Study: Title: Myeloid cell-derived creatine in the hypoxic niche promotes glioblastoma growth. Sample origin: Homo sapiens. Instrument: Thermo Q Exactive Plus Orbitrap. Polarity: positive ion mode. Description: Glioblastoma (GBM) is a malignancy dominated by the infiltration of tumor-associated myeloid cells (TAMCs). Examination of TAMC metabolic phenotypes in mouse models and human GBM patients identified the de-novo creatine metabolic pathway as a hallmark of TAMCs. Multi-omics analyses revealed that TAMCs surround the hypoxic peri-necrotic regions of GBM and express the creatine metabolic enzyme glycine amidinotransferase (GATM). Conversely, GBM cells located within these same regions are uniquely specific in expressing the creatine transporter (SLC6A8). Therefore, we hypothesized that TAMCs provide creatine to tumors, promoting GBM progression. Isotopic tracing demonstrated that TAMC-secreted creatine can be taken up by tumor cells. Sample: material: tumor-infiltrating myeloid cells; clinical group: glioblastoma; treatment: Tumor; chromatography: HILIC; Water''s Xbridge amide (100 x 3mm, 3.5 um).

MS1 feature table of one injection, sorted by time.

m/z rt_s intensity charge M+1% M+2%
200.023 393 3.8e5 - - -
224.088 393 2.3e5 - - -
200.139 393 1.7e5 - - -
142.086 393 1.1e5 - - -
83.058 393 8.8e4 - - -
202.056 393 4.9e4 - - -
139.050 393 3.9e4 - - -
243.083 393 3.8e4 - - -
308.064 393 3.6e4 - - -
182.077 393 3.5e4 - - -
153.102 393 3.1e4 - - -
156.877 393 2.5e4 - - -
226.048 393 2.5e4 - - -
230.248 393 2.5e4 - - -
215.256 393 2.4e4 - - -
178.925 393 2.1e4 - - -
106.053 393 1.8e4 - - -
96.922 395 3.8e5 - - -
194.117 395 2.7e5 - - -
80.948 395 1.4e5 - - -
116.107 395 1.4e5 - - -
98.919 395 1.1e5 - - -
114.893 395 1.0e5 - - -
170.854 395 6.5e4 - - -
172.851 395 5.6e4 - - -
123.092 395 5.0e4 - - -
246.784 395 4.4e4 - - -
154.880 395 3.9e4 - - -
197.957 395 3.4e4 - - -
214.836 395 3.2e4 - - -
125.107 395 2.9e4 - - -
116.891 395 2.5e4 - - -
201.072 395 2.5e4 - - -
444.331 395 2.0e4 - - -
159.092 395 1.6e4 - - -
112.076 395 1.6e4 - - -
134.107 395 1.5e4 - - -
124.087 397 2.1e5 - - -
100.112 397 1.8e5 - - -
182.032 397 1.7e5 - - -
307.062 397 9.2e4 - - -
261.131 397 7.9e4 - - -
214.938 397 7.9e4 - - -
216.936 397 7.6e4 - - -
200.962 397 7.5e4 - - -
137.948 397 5.4e4 - - -
305.157 397 4.9e4 - - -
162.112 397 4.6e4 - - -
139.087 397 4.5e4 - - -
136.112 397 4.3e4 - - -
230.916 397 4.1e4 - - -
218.933 397 3.5e4 - - -
212.839 397 3.2e4 - - -
349.183 397 2.9e4 - - -
232.913 397 2.5e4 - - -
109.072 397 2.2e4 - - -
167.093 397 1.8e4 - - -
156.113 397 1.4e4 - - -
90.091 399 4.2e5 - - -
198.965 399 8.9e4 - - -
201.027 399 4.4e4 - - -
308.091 399 2.6e4 - - -
102.066 399 1.8e4 - - -
83.069 399 1.7e4 - - -
198.010 401 2.1e5 1 7 32
197.007 401 3.6e4 - - -
207.983 401 3.4e4 - - -
130.050 403 3.5e4 - - -
155.118 403 3.3e4 - - -
170.081 403 2.2e4 - - -
71.068 403 1.5e4 - - -
150.112 405 1.0e5 - - -
154.980 405 9.2e4 - - -
168.961 405 5.7e4 - - -
102.128 405 3.5e4 - - -
205.986 405 3.3e4 - - -
80.032 405 1.7e4 - - -
239.037 405 1.6e4 - - -
122.096 407 2.9e5 - - -
246.170 407 1.6e5 1 18 -
730.001 407 9.2e4 - - -
716.024 407 8.6e4 - - -
170.958 407 3.5e4 - - -
133.098 407 1.2e4 - - -
75.100 407 1.1e4 - - -
86.071 409 1.6e4 - - -
731.998 411 2.0e5 - - -
722.015 411 6.6e4 - - -
739.986 411 5.7e4 - - -
714.027 411 5.5e4 - - -
664.057 411 5.5e4 - - -
723.530 411 3.5e4 - - -
166.054 411 2.6e4 - - -
724.012 411 2.5e4 - - -
183.983 411 1.8e4 - - -
737.990 413 1.2e5 - - -
821.069 413 3.9e4 - - -
711.004 413 2.9e4 - - -
500.055 415 4.7e4 - - -
722.532 415 2.8e4 - - -
74.096 417 3.1e5 - - -
720.018 417 1.0e5 - - -
474.552 417 3.7e4 - - -
312.547 417 3.4e4 - - -
89.070 417 3.2e4 - - -
502.051 417 2.5e4 - - -
871.076 419 1.3e5 - - -
718.021 419 1.3e5 - - -
819.072 419 5.1e4 - - -
181.037 419 5.1e4 - - -
417.555 419 5.0e4 - - -
611.053 419 4.2e4 - - -
823.066 419 4.1e4 - - -
869.079 419 3.7e4 - - -
526.557 419 3.1e4 - - -
449.049 419 2.7e4 - - -
344.041 419 2.1e4 - - -
179.040 421 1.6e5 - - -
604.065 421 1.2e5 - - -
495.062 421 1.1e5 - - -
185.165 421 1.0e5 - - -
472.556 421 5.3e4 - - -
871.576 421 3.2e4 - - -
728.003 421 3.1e4 - - -
721.533 421 2.8e4 - - -
580.558 421 2.6e4 - - -
79.117 421 2.3e4 - - -
562.524 421 2.2e4 - - -
96.044 421 2.1e4 - - -
79.561 421 1.9e4 - - -
79.117 421 1.4e4 - - -
338.050 423 3.1e5 - - -
340.047 423 2.3e5 - - -
550.063 423 1.8e5 - - -
336.053 423 1.4e5 - - -
342.044 423 1.1e5 - - -
442.059 423 1.0e5 1 30 -
660.062 423 1.0e5 1 26 82
450.048 423 6.4e4 - - -
419.552 423 6.4e4 - - -
420.551 423 5.9e4 - - -
713.130 423 5.4e4 - - -
473.554 423 5.4e4 - - -
195.010 423 5.3e4 - - -
389.056 423 5.1e4 - - -
714.563 423 5.0e4 - - -
366.548 423 3.8e4 - - -
364.551 423 3.7e4 - - -
197.092 423 3.5e4 - - -
724.528 423 3.4e4 - - -
741.565 423 3.3e4 - - -
78.563 423 2.9e4 - - -
337.052 423 2.7e4 - - -
527.556 423 2.5e4 - - -
123.055 425 4.7e5 - - -
552.061 425 4.4e5 - - -
499.057 425 4.0e5 - - -
553.059 425 3.8e5 - - -
446.054 425 3.7e5 1 23 49
79.229 425 3.5e5 - - -
554.056 425 3.3e5 - - -
605.062 425 3.0e5 - - -
501.054 425 3.0e5 - - -
551.062 425 3.0e5 - - -
873.073 425 2.9e5 - - -
497.060 425 2.9e5 1 9 -
444.057 425 2.9e5 - - -
79.007 425 2.9e5 - - -
872.074 425 2.8e5 - - -
874.072 425 2.8e5 1 83 59
79.451 425 2.7e5 - - -
555.055 425 2.6e5 1 53 20
607.060 425 2.5e5 1 61 60
606.062 425 2.5e5 - - -
735.992 425 1.9e5 - - -
79.227 425 1.8e5 - - -
177.043 425 1.6e5 - - -
79.672 425 1.6e5 - - -
79.005 425 1.5e5 - - -
78.785 425 1.4e5 - - -
79.449 425 1.4e5 - - -
658.065 425 1.3e5 - - -
391.053 425 1.3e5 - - -
503.051 425 1.3e5 - - -
285.047 425 1.2e5 - - -
603.066 425 1.1e5 - - -
393.050 425 1.1e5 - - -
287.044 425 9.4e4 - - -
445.054 425 9.1e4 - - -
656.068 425 8.5e4 - - -
870.077 425 8.3e4 - - -
418.553 425 8.3e4 - - -
79.671 425 8.0e4 - - -
471.557 425 7.6e4 - - -
78.784 425 7.3e4 - - -
170.129 425 7.0e4 - - -
283.050 425 6.9e4 - - -
549.065 425 6.5e4 - - -
395.047 425 6.0e4 - - -
339.048 425 5.7e4 - - -
